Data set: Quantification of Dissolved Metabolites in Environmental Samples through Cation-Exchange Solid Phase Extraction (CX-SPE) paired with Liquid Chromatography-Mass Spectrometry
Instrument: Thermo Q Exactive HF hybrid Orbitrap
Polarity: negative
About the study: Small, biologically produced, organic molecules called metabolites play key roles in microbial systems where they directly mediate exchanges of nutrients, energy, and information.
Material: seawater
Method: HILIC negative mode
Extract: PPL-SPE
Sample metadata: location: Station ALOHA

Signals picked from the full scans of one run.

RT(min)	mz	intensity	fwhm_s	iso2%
16.67	191.019	5.4e4	77	-
16.72	93.034	1.6e5	444	-
16.72	93.020	6.2e4	20	-
16.74	212.017	5.3e4	36	-
16.74	267.101	4.1e4	99	-
16.75	61.001	2.7e5	7	-
16.75	269.116	4.9e4	7	-
16.77	211.912	4.0e4	29	-
16.80	227.396	3.7e4	17	-
16.82	61.996	2.5e5	30	-
16.83	136.942	5.9e4	6	-
16.85	61.027	6.1e4	15	-
16.85	116.934	5.2e4	153	-
16.87	122.024	3.7e4	32	-
16.90	61.017	2.2e5	17	-
16.90	136.942	7.4e4	13	-
16.92	93.028	4.0e4	64	-
16.92	360.889	3.9e4	202	-
16.93	61.017	2.5e5	10	-
16.93	113.035	1.4e5	138	-
16.93	117.020	8.6e4	7	-
16.93	182.057	4.9e4	77	-
16.93	227.394	4.0e4	65	-
16.95	127.050	1.1e5	102	-
16.95	110.043	1.1e5	105	-
16.95	94.040	5.2e4	11	-
16.95	112.003	4.0e4	11	-
16.95	148.070	3.7e4	8	-
16.96	61.998	7.0e4	35	-
17.00	61.010	4.7e4	11	-
17.01	61.027	5.9e4	6	-
17.06	312.012	4.2e4	66	-
17.08	125.899	5.9e4	34	-
17.10	61.027	5.9e4	10	-
17.11	61.002	1.4e5	4	-
17.15	74.993	2.4e5	124	-
17.15	136.942	9.0e4	9	-
17.15	250.948	7.5e4	20	-
17.15	283.629	5.0e4	694	-
17.18	61.017	1.3e5	15	-
17.18	131.061	3.9e4	19	-
17.20	212.019	5.0e4	12	-
17.21	198.954	8.9e4	183	-
17.21	185.046	5.6e4	13	-
17.21	187.081	4.3e4	26	-
17.21	181.073	3.9e4	78	-
17.21	66.017	3.9e4	10	-
17.28	133.040	1.8e5	30	-
17.28	197.083	5.0e4	15	-
17.28	180.041	4.1e4	39	-
17.28	170.072	3.7e4	13	-
17.28	61.010	3.7e4	18	-
17.31	212.016	4.3e4	7	-
17.36	136.942	6.0e4	20	-
17.41	209.009	7.8e4	12	-
17.41	119.035	4.5e4	38	-
17.44	61.027	6.1e4	22	-
17.46	192.089	3.7e4	60	-
17.48	320.896	6.1e4	81	-
17.48	212.018	5.5e4	63	-
17.48	164.057	4.4e4	10	-
17.49	61.010	4.0e4	17	-
17.51	61.002	2.2e5	7	-
17.53	61.017	2.2e5	14	-
17.53	212.236	3.8e4	8	-
17.67	61.027	6.5e4	33	-
17.76	212.134	4.8e4	26	-
17.77	61.017	2.0e5	6	-
17.77	61.010	4.7e4	21	-
17.77	298.914	4.6e4	42	-
17.77	119.048	4.4e4	25	-
17.77	139.062	4.3e4	64	-
17.77	339.201	4.0e4	51	-
17.77	92.013	3.9e4	90	-
17.77	286.923	3.9e4	17	-
17.79	74.993	2.6e5	37	-
17.86	123.038	4.1e4	53	-
17.94	110.939	7.1e4	34	-
17.97	258.922	6.3e4	18	-
17.97	220.936	5.1e4	8	-
17.97	136.942	4.7e4	20	-
17.99	114.935	1.0e5	128	-
18.00	436.835	3.7e4	15	-
18.02	82.960	4.8e4	37	-
18.04	93.019	7.5e4	8	-
18.04	215.069	4.0e4	77	-
18.05	188.083	3.8e4	24	-
18.07	328.926	4.8e4	74	-
18.07	163.051	3.8e4	44	-
18.07	267.101	3.8e4	33	-
18.09	114.935	7.9e4	13	-
18.09	157.011	6.6e4	24	-
18.09	211.278	4.8e4	75	-
18.09	212.876	4.7e4	74	-
18.09	227.395	4.5e4	25	-
18.09	339.905	4.2e4	46	-
18.10	61.115	1.8e5	27	-
18.10	158.016	3.8e4	32	-
18.14	61.017	1.8e5	20	-
18.15	61.017	1.5e5	12	-
18.15	101.023	1.1e5	404	-
18.17	141.000	1.0e5	301	-
18.17	117.020	9.9e4	21	-
18.17	115.029	9.8e4	15	-
18.17	182.047	8.6e4	7	-
18.17	61.998	8.5e4	53	-
18.17	108.032	6.1e4	21	-
18.17	186.067	5.6e4	19	-
18.17	197.058	4.4e4	19	-
18.17	253.085	4.0e4	68	-
18.17	188.046	4.0e4	12	-
18.17	229.073	3.8e4	16	-
18.22	137.035	2.0e5	173	-
18.23	252.101	4.0e4	91	-
18.25	125.899	6.2e4	73	-
18.25	212.131	5.8e4	27	-
18.25	66.017	4.5e4	4	-
18.25	61.009	4.0e4	7	-
18.27	114.935	8.8e4	10	-
18.27	138.941	3.7e4	64	-
18.27	346.872	3.7e4	13	-
18.28	61.001	2.1e5	8	-
18.28	212.018	4.8e4	36	-
18.28	136.014	3.7e4	88	-
18.32	235.122	3.7e4	52	-
18.38	148.113	3.9e4	60	-
18.38	143.071	3.8e4	17	-
18.46	436.835	3.9e4	18	-
18.50	114.935	7.6e4	8	-
18.50	227.392	3.9e4	38	-
18.53	61.001	2.1e5	6	-
18.60	173.035	3.7e4	83	-
18.64	352.895	3.9e4	44	-
18.66	90.970	2.0e5	233	-
18.71	172.970	1.3e5	331	-
18.71	212.132	5.3e4	41	-
18.71	103.029	4.0e4	32	-
18.73	61.998	6.2e4	18	-
18.74	139.014	4.1e4	34	-
18.76	61.036	6.2e4	52	-
18.76	61.027	5.5e4	26	-
18.76	180.926	4.0e4	99	-
18.76	217.084	3.8e4	44	-
18.78	114.935	8.3e4	7	-
18.78	131.061	3.9e4	19	-
18.78	204.078	3.7e4	10	-
18.79	118.008	1.1e5	337	-
18.84	61.027	6.6e4	30	-
18.84	146.046	4.0e4	19	-
18.84	187.081	3.8e4	42	-
18.86	61.017	1.8e5	10	-
18.88	195.067	3.9e4	37	-
18.89	212.019	5.1e4	10	-
18.89	192.089	5.1e4	49	-
18.89	194.057	4.0e4	16	-
18.89	282.111	3.8e4	23	-
18.91	61.002	2.5e5	10	-
18.91	244.906	7.7e4	82	-
18.91	188.065	4.7e4	35	-
18.91	61.010	4.2e4	35	-
18.91	186.067	4.2e4	14	-
18.92	61.027	5.8e4	5	-
18.94	170.996	4.5e4	47	-
18.96	61.018	1.1e5	13	-
18.96	440.861	4.0e4	81	-
18.96	124.014	3.8e4	28	-
18.97	61.017	1.4e5	9	-
18.97	271.096	4.1e4	30	-
18.97	188.083	3.8e4	26	-
19.01	114.935	7.6e4	11	-
19.02	120.971	1.1e5	268	-
19.02	226.110	3.9e4	30	-
19.04	115.076	1.2e5	330	-
19.07	61.004	4.5e4	28	-
19.12	117.020	1.1e5	24	-
19.12	84.044	5.9e4	22	-
19.12	230.068	5.6e4	6	-
19.12	61.010	5.3e4	9	-
19.12	160.070	4.8e4	96	-
19.12	251.106	4.7e4	33	-
19.12	119.048	4.3e4	30	-
19.12	259.096	4.2e4	45	-
19.12	231.089	3.9e4	25	-
19.12	229.073	3.9e4	13	-
19.12	258.100	3.7e4	23	-
19.14	172.070	6.0e4	12	-
19.15	139.006	6.5e4	54	-
19.15	188.046	3.8e4	12	-
19.17	376.861	4.3e4	53	-
19.20	212.017	5.1e4	53	-
19.25	61.017	1.0e5	7	-
19.29	109.003	4.6e4	42	-
19.30	61.009	4.0e4	13	-
19.32	61.036	4.8e4	23	-
19.34	66.017	4.7e4	26	-
19.35	61.017	1.3e5	13	-
19.35	124.040	4.0e4	70	-
19.37	194.940	4.4e4	38	-
19.39	188.939	2.5e5	385	-
19.39	114.935	7.8e4	17	-
